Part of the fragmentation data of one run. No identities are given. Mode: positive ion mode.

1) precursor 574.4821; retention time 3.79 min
149.023;27,
205.085;26,
277.214;14,
279.160;59,
279.233;13,
296.178;8,
345.279;4,
347.285;2,
383.325;3,
425.336;2,
459.358;2,
487.373;3,
515.310;2,
521.425;3,
521.438;5,
539.441;11,
539.458;3,
557.454;92,
574.474;100

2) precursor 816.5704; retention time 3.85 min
184.072;11,
716.490;1,
780.552;1,
798.562;15,
816.574;100

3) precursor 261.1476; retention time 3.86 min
98.976;100,
99.979;22,
138.972;13,
158.995;9,
159.035;5,
160.000;19,
261.147;12

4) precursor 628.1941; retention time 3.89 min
207.032;6,
223.063;25,
241.074;3,
266.999;18,
281.052;19,
297.082;8,
341.017;18,
355.071;86,
371.102;100,
389.110;3,
429.091;16,
445.119;28,
593.158;8,
611.171;6,
628.195;71

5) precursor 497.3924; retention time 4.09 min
59.063;30,
86.098;3,
104.105;11,
105.109;7,
184.074;35,
185.075;11,
284.135;3,
377.128;13,
377.326;3,
392.324;6,
413.265;4,
415.264;12,
415.286;10,
420.347;3,
437.240;6,
437.304;7,
462.413;8,
479.334;21,
479.397;3,
480.400;3,
480.428;4,
497.391;100

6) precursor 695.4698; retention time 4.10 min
59.061;3,
184.074;2,
219.175;32,
302.150;3,
408.255;3,
413.271;6,
415.289;4,
416.271;5,
460.290;2,
489.169;2,
579.547;3,
580.539;100,
622.375;3,
635.188;6,
635.478;2,
659.395;3,
677.456;2,
677.472;2,
678.403;5,
678.438;5,
678.456;14,
695.480;62

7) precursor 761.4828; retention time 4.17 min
179.106;2,
184.073;3,
219.173;61,
688.400;3,
743.543;5,
744.456;7,
761.486;100

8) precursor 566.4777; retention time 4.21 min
88.112;16,
147.115;3,
161.135;2,
215.183;2,
287.272;2,
369.350;100,
479.371;4,
513.427;2,
531.450;4,
548.383;3,
548.479;3,
549.489;4

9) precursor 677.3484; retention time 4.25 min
59.062;6,
184.073;2,
399.308;1,
558.153;1,
579.523;4,
616.174;3,
616.201;2,
617.179;52,
617.419;5,
617.453;2,
619.422;2,
677.351;100

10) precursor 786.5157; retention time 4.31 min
59.062;3,
184.074;10,
768.534;2,
768.568;2,
786.523;100

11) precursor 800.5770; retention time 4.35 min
149.024;1,
184.073;11,
391.284;3,
392.291;6,
393.290;3,
782.569;39,
800.569;100

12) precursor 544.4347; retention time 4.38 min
116.070;9,
137.095;1,
165.090;35,
179.104;1,
184.070;1,
205.122;1,
227.003;1,
309.290;1,
327.289;1,
413.264;2,
429.373;7,
485.258;2,
485.280;1,
509.312;1,
509.344;2,
509.358;1,
509.415;1,
526.317;1,
526.348;1,
527.431;1,
542.577;1,
544.434;100

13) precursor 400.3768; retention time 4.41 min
88.078;1,
88.113;18,
98.097;3,
116.107;6,
123.118;1,
175.014;2,
300.172;1,
311.298;3,
325.307;11,
333.298;2,
339.980;1,
351.323;2,
359.288;1,
365.323;1,
369.345;1,
382.319;1,
382.364;1,
383.258;1,
383.313;1,
383.356;7,
383.387;1,
400.379;100

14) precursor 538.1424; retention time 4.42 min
190.998;2,
207.032;42,
223.064;100,
225.041;4,
265.017;3,
281.051;95,
297.082;16,
299.062;19,
326.968;3,
397.370;7,
415.034;6,
431.072;3,
503.108;14,
520.370;3,
521.119;49,
538.143;53

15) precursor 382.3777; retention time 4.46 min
59.063;56,
88.113;2,
102.129;12,
103.086;1,
103.132;6,
104.069;4,
281.215;1,
324.324;8,
347.210;1,
365.241;2,
365.301;4,
365.337;5,
382.377;100

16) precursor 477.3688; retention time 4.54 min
57.072;2,
59.062;22,
159.081;3,
193.037;3,
213.165;4,
215.134;3,
215.146;6,
223.052;11,
223.071;1,
271.206;9,
279.112;21,
297.132;2,
305.036;9,
305.163;1,
335.177;34,
361.097;23,
376.290;6,
417.159;70,
436.313;10,
459.393;2,
460.287;5,
477.369;100

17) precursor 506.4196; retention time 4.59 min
88.073;3,
88.113;47,
99.070;2,
147.020;7,
157.126;2,
200.933;3,
321.024;5,
321.042;2,
377.093;34,
377.186;8,
377.202;3,
401.982;2,
433.156;20,
433.178;2,
433.232;3,
433.254;5,
488.393;4,
489.217;39,
489.303;15,
489.324;6,
489.346;3,
506.421;100

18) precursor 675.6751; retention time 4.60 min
184.072;100,
185.076;30,
186.078;15,
285.168;3,
303.307;5,
321.313;9,
338.342;66,
397.294;7

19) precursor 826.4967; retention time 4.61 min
149.026;4,
184.073;23,
185.077;3,
186.075;2,
351.136;1,
391.287;4,
391.301;2,
399.179;1,
419.312;9,
436.414;2,
695.517;1,
766.488;2,
767.455;1,
772.541;2,
790.570;1,
795.433;2,
808.577;52,
808.616;3,
808.629;3,
808.678;1,
823.821;4,
826.500;100

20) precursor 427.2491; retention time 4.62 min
59.065;2,
111.041;20,
151.074;16,
164.983;73,
165.090;51,
178.998;100,
185.110;16,
194.998;12,
247.062;51,
256.961;9,
409.375;59,
410.405;6

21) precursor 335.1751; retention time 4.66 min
57.071;10,
91.058;4,
149.024;40,
173.094;6,
213.166;10,
215.143;22,
223.047;14,
243.187;25,
256.968;22,
271.207;41,
277.139;15,
279.112;52,
283.146;19,
335.174;100

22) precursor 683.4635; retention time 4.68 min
335.176;2,
336.177;2,
454.126;2,
510.191;9,
511.190;15,
567.254;14,
621.307;2,
622.315;16,
623.317;100,
643.294;2,
683.462;23

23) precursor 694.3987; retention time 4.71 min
74.098;8,
335.175;1,
453.121;2,
509.190;7,
565.247;5,
579.534;14,
621.309;58,
694.398;100

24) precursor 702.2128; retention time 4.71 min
147.066;1,
207.032;4,
223.063;12,
266.999;11,
281.050;18,
297.082;9,
315.093;3,
341.018;26,
355.070;59,
371.100;56,
429.090;42,
445.119;43,
463.129;2,
503.109;2,
519.135;4,
643.291;6,
644.295;13,
651.145;2,
667.173;13,
685.190;1,
702.215;100

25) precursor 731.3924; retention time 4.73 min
111.056;3,
111.091;51,
184.072;19,
301.122;2,
414.297;2,
463.339;2,
590.512;1,
621.283;3,
621.324;9,
673.522;3,
713.481;67,
713.550;5,
714.548;2,
731.392;100

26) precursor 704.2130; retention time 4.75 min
223.063;8,
267.001;6,
281.052;9,
283.051;6,
341.020;11,
342.019;6,
343.016;12,
355.069;21,
356.070;14,
357.068;28,
371.100;20,
372.102;12,
373.099;27,
429.087;10,
430.089;9,
431.086;26,
445.118;11,
446.118;8,
447.119;23,
644.297;18,
669.177;15,
704.214;100

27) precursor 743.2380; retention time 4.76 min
59.064;11,
122.083;2,
122.096;2,
163.111;3,
184.072;10,
621.320;3,
643.273;3,
699.284;7,
725.511;2,
743.229;100

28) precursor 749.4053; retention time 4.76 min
87.057;11,
128.086;1,
129.062;1,
129.102;48,
184.072;4,
509.167;1,
621.314;6,
622.311;2,
643.251;1,
643.293;26,
696.230;1,
696.271;2,
708.227;2,
714.259;1,
719.303;2,
732.484;2,
749.402;100

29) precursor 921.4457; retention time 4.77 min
301.142;17,
643.292;100,
921.443;61

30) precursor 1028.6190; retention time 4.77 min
391.282;2,
509.184;4,
565.252;7,
621.311;100,
638.338;46,
1028.606;22

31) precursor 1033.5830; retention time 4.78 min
413.267;43,
643.292;83,
1033.572;100

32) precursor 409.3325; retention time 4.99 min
71.087;10,
85.105;5,
113.131;6,
149.023;81,
150.027;39,
151.075;8,
165.096;8,
167.035;25,
168.039;10,
177.094;9,
181.091;5,
195.096;6,
205.118;6,
262.143;8,
265.177;6,
279.164;11,
279.199;5,
280.157;13,
280.172;10,
293.208;5,
391.283;7,
392.291;100

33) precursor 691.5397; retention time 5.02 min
184.073;11,
301.140;30,
413.265;100,
691.537;45

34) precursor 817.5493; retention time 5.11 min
163.111;3,
179.108;1,
184.072;2,
219.173;12,
364.195;3,
470.227;5,
526.290;6,
576.275;9,
582.363;1,
632.329;18,
688.396;44,
744.457;13,
744.489;3,
800.516;11,
817.544;100

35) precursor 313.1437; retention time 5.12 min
65.043;3,
91.054;72,
121.034;8,
149.024;100,
161.136;2,
205.087;25,
313.143;52

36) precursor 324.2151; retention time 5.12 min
86.099;9,
113.061;6,
149.023;41,
195.126;2,
205.086;13,
242.249;2,
279.168;18,
307.221;11,
324.219;100

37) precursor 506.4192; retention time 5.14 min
59.062;2,
74.098;3,
88.076;3,
88.113;54,
157.125;2,
200.933;1,
321.125;4,
377.077;2,
377.187;9,
419.359;3,
430.387;3,
433.158;2,
433.254;1,
446.404;3,
453.371;2,
471.220;3,
471.243;1,
471.354;3,
489.222;4,
489.306;1,
489.346;8,
506.424;100

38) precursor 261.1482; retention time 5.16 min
98.974;100,
99.980;24,
123.078;13,
140.005;96,
141.002;68,
159.026;8,
160.000;15,
160.014;8,
160.041;15,
201.052;51

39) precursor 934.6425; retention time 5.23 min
415.174;4,
471.237;5,
527.298;9,
563.227;2,
581.239;5,
583.358;1,
619.286;3,
637.300;7,
639.427;3,
675.357;4,
693.363;13,
698.523;1,
731.415;8,
749.425;21,
787.484;2,
805.491;6,
843.543;1,
861.553;3,
874.481;1,
899.607;1,
917.603;1,
934.639;100

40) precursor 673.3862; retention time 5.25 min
184.072;100,
416.032;7,
548.019;27,
578.072;25,
656.111;18,
673.385;18

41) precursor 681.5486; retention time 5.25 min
59.061;1,
280.270;1,
453.117;1,
468.472;3,
474.474;2,
492.468;1,
498.490;15,
509.175;1,
509.197;2,
565.250;4,
621.309;7,
621.339;2,
622.476;32,
664.453;5,
681.552;100

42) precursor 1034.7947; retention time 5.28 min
514.462;3,
638.454;15,
697.527;100,
698.531;11,
1034.796;65

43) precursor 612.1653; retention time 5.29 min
190.998;2,
207.030;13,
223.064;30,
265.021;6,
267.000;6,
267.013;2,
281.051;99,
297.083;59,
299.063;11,
355.069;100,
371.104;7,
373.079;6,
595.135;31,
595.170;5,
612.167;100

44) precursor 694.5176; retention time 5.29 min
74.099;2,
184.075;2,
252.231;2,
280.259;2,
407.255;2,
448.789;2,
474.467;6,
492.476;7,
579.535;75,
621.317;2,
654.411;2,
664.983;7,
694.518;100

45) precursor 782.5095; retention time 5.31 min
184.073;56,
217.157;4,
219.174;13,
260.164;5,
346.176;8,
514.448;3,
514.468;3,
564.344;18,
577.521;3,
599.491;5,
638.452;17,
697.523;50,
723.487;12,
764.561;100,
780.097;4

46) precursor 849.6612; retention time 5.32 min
184.073;24,
665.507;10,
666.511;60,
666.571;10,
675.544;85,
789.492;8,
790.508;100,
831.556;4

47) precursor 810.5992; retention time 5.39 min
184.073;10,
339.284;1,
625.520;16,
723.546;1,
725.562;1,
751.517;1,
752.526;3,
792.591;24,
810.596;100

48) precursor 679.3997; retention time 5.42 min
59.063;12,
184.073;100,
185.076;22,
621.341;8

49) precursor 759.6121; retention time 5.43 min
184.072;25,
701.559;100

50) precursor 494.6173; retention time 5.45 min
59.064;8,
102.133;9,
103.131;23,
104.080;9,
135.114;2,
149.027;16,
168.001;8,
184.076;6,
187.034;23,
224.122;42,
224.136;10,
391.273;25,
391.365;4,
413.270;47,
453.293;5,
453.336;85,
453.389;100,
466.424;18,
476.232;70,
477.385;19

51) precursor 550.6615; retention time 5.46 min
59.062;28,
119.025;7,
122.069;2,
133.083;11,
162.946;6,
163.151;8,
165.088;3,
177.119;8,
182.076;8,
215.203;7,
239.149;9,
301.128;4,
301.150;11,
365.304;20,
431.382;3,
515.432;5,
515.476;34,
532.448;21,
548.898;7,
550.661;100

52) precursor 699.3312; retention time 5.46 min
146.977;5,
184.071;9,
370.130;3,
494.486;4,
514.443;7,
514.469;3,
515.457;4,
515.486;7,
516.469;54,
516.502;6,
601.501;4,
640.469;100,
646.580;3,
654.465;4,
664.454;9,
678.522;3,
697.506;8,
697.529;10

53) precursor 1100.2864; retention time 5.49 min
165.092;3,
430.375;2,
654.501;2,
664.456;3,
664.482;5,
665.472;4,
697.520;2,
701.549;2,
723.550;45,
723.593;2,
724.504;2,
724.532;9,
724.557;9,
724.588;2,
775.504;2,
776.502;4,
776.535;1,
863.483;2,
863.519;1,
1082.669;2,
1100.296;100

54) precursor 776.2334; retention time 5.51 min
147.065;2,
207.032;2,
221.086;2,
223.063;10,
266.999;7,
281.051;24,
297.082;10,
341.018;20,
355.071;52,
371.102;61,
389.111;5,
415.038;4,
429.090;31,
445.121;37,
503.109;24,
519.138;10,
725.161;2,
741.195;27,
776.233;100

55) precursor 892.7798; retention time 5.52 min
165.090;27,
327.289;4,
328.290;4,
429.372;60,
446.399;10,
613.522;22,
614.522;34,
615.527;100,
833.543;3,
834.609;2,
875.558;27,
892.767;29

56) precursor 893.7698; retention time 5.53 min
165.091;51,
166.092;10,
184.070;4,
328.294;4,
413.266;15,
429.373;100,
430.378;68,
446.397;13,
447.333;3,
447.390;6,
447.413;5,
503.369;36,
613.495;3,
613.526;5,
614.524;44,
615.523;39,
616.524;70,
723.541;11,
834.540;3,
876.538;15,
876.579;11,
893.768;81

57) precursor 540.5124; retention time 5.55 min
59.063;100,
88.114;37,
89.117;18,
165.098;16,
189.083;13,
191.110;11,
207.107;26,
211.087;18,
253.103;13,
253.121;10,
281.046;10,
329.314;7,
403.984;8,
452.408;22,
473.424;9,
479.417;13,
491.427;22,
505.432;14,
523.360;9,
523.391;77,
523.429;84,
523.473;14

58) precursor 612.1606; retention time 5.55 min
207.030;28,
223.058;37,
266.997;6,
281.049;97,
297.078;29,
326.977;4,
355.069;100,
371.087;4,
371.101;13,
372.971;2,
373.078;17,
456.998;10,
475.025;5,
505.080;13,
577.129;3,
595.135;45

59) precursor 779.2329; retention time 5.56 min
184.073;41,
185.076;6,
282.051;3,
283.047;3,
343.017;3,
355.071;5,
356.072;8,
357.069;7,
358.070;6,
371.103;6,
372.103;9,
373.100;8,
374.101;6,
430.092;5,
431.088;5,
432.088;4,
446.120;4,
447.117;5,
448.113;4,
506.103;5,
744.200;12,
779.232;100

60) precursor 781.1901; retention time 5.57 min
184.073;10,
185.076;3,
283.050;1,
284.049;2,
343.020;1,
344.010;1,
357.070;2,
358.059;2,
372.107;2,
373.100;2,
374.101;4,
375.097;2,
431.088;1,
450.120;1,
503.365;3,
598.489;1,
667.514;1,
711.553;2,
723.522;3,
723.546;3,
746.204;4,
781.195;100

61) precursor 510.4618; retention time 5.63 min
59.063;17,
104.107;1,
119.031;2,
184.071;4,
223.090;3,
264.265;3,
452.402;3,
452.424;1,
469.356;1,
475.464;1,
492.458;2,
493.360;3,
493.450;13,
510.461;100

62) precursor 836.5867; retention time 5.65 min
165.091;32,
179.105;2,
184.076;21,
429.371;42,
446.396;6,
776.518;3,
777.532;4,
778.538;100,
818.606;23,
818.650;4

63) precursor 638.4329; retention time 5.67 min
88.113;10,
223.052;3,
271.210;4,
279.111;5,
335.178;5,
453.125;4,
509.185;21,
565.245;16,
621.312;100,
638.433;60

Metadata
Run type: standard
Method: QTOF positive mode
Material: pooled human plasma standard
Dataset: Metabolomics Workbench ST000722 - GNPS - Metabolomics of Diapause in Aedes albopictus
